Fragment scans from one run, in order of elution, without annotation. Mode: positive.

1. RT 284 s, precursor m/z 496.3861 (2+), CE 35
- 103.0390 | 26;
- 133.0860 | 56;
- 147.3574 | 19;
- 173.4555 | 20;
- 173.4652 | 26;
- 177.1120 | 10;
- 239.1490 | 10;
- 241.2166 | 37;
- 283.1755 | 100;
- 297.1543 | 22;
- 451.3647 | 15;
- 479.3590 | 22;
- 479.3972 | 16;
- 496.3873 | 13

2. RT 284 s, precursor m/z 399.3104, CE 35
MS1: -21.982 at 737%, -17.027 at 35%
- 101.0600 | 8;
- 102.9580 | 5;
- 128.1715 | 6;
- 229.7896 | 6;
- 255.1160 | 6;
- 279.7266 | 6;
- 347.2740 | 7;
- 399.3096 | 100

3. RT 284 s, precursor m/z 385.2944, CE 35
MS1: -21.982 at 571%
- 65.9626 | 15;
- 80.0398 | 14;
- 90.8942 | 14;
- 105.9818 | 15;
- 180.1285 | 18;
- 194.2361 | 16;
- 256.9999 | 15;
- 314.8220 | 15;
- 324.3272 | 42;
- 338.7013 | 15;
- 385.2939 | 100

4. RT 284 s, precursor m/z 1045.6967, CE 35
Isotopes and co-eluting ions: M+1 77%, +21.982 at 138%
- 120.0808 | 28;
- 189.1026 | 6;
- 207.1131 | 20;
- 318.1458 | 22;
- 336.1543 | 6;
- 389.2191 | 13;
- 399.2025 | 8;
- 417.2149 | 17;
- 536.2860 | 8;
- 554.2972 | 8;
- 564.2819 | 37;
- 578.2963 | 7;
- 582.2930 | 100;
- 596.3085 | 10

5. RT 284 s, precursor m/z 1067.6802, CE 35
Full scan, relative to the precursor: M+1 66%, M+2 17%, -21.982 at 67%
- 573.4234 | 2;
- 604.2756 | 2;
- 674.4878 | 5;
- 720.4943 | 2;
- 745.3548 | 2;
- 775.5361 | 3;
- 777.5139 | 2;
- 807.5266 | 2;
- 821.5405 | 5;
- 874.6016 | 4;
- 920.6099 | 11;
- 1023.6541 | 2;
- 1049.6677 | 2;
- 1067.6782 | 100

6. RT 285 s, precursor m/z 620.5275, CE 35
- 89.0598 | 76;
- 133.0863 | 57;
- 147.0807 | 42;
- 165.0913 | 46;
- 222.7826 | 34;
- 233.1901 | 55;
- 275.1325 | 35;
- 277.2170 | 100;
- 334.2411 | 58;
- 450.6771 | 38;
- 470.0041 | 33;
- 544.6519 | 34;
- 564.3876 | 35;
- 603.4106 | 68

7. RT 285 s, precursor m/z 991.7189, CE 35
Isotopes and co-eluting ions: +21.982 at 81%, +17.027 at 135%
- 112.0759 | 26;
- 131.0761 | 26;
- 152.0152 | 26;
- 168.9026 | 26;
- 214.0320 | 30;
- 225.7443 | 31;
- 240.0726 | 32;
- 244.9335 | 29;
- 282.0209 | 31;
- 315.1462 | 31;
- 493.4202 | 46;
- 558.3265 | 100;
- 880.8752 | 36;
- 991.7207 | 42

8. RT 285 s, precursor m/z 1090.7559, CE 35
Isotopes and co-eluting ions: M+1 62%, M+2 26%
- 120.0808 | 18;
- 174.1279 | 4;
- 207.1133 | 10;
- 217.0972 | 4;
- 235.1079 | 4;
- 300.1346 | 6;
- 318.1457 | 14;
- 336.1544 | 4;
- 389.2204 | 10;
- 417.2141 | 9;
- 536.2882 | 3;
- 564.2822 | 21;
- 582.2936 | 100;
- 596.3092 | 14

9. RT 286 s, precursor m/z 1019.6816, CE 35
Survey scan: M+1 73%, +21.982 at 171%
- 120.0808 | 23;
- 174.1279 | 4;
- 207.1132 | 19;
- 217.0971 | 4;
- 300.1350 | 6;
- 318.1454 | 12;
- 389.2203 | 9;
- 399.2047 | 5;
- 417.2147 | 11;
- 536.2889 | 6;
- 554.2988 | 4;
- 564.2834 | 33;
- 582.2938 | 100;
- 596.3099 | 12

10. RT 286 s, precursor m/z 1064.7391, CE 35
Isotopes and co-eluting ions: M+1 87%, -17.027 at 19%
- 120.0808 | 15;
- 173.1286 | 4;
- 207.1131 | 12;
- 235.1084 | 4;
- 300.1342 | 5;
- 318.1458 | 14;
- 389.2198 | 10;
- 410.4011 | 6;
- 417.2148 | 10;
- 447.2053 | 5;
- 564.2833 | 24;
- 582.2936 | 100;
- 596.3091 | 12;
- 1019.6746 | 5

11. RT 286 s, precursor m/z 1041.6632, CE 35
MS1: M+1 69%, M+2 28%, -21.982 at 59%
- 115.9616 | 26;
- 115.9660 | 32;
- 331.7938 | 18;
- 649.4738 | 23;
- 650.4767 | 32;
- 695.4755 | 20;
- 751.5262 | 28;
- 797.5319 | 32;
- 850.5914 | 27;
- 883.8434 | 18;
- 895.5938 | 29;
- 896.5989 | 100;
- 999.6453 | 25;
- 1025.6560 | 26

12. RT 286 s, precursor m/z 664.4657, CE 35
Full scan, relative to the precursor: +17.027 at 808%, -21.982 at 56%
- 89.0597 | 11;
- 95.0855 | 4;
- 121.0651 | 7;
- 133.0861 | 11;
- 138.9267 | 4;
- 227.2010 | 5;
- 233.1911 | 5;
- 277.2170 | 5;
- 297.9925 | 4;
- 496.2714 | 9;
- 552.3362 | 6;
- 608.3969 | 4;
- 647.4385 | 6;
- 664.4698 | 100

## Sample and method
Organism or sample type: Homo sapiens
Mass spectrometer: Obitrap ID-X Tribrid
Study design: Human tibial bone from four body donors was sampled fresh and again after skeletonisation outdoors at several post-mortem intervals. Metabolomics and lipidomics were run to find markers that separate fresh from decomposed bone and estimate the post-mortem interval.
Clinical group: deceased body donor
Method: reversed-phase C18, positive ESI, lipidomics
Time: 219 days post-mortem
Material: tibial bone
Decomposition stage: Skeletonised
Study: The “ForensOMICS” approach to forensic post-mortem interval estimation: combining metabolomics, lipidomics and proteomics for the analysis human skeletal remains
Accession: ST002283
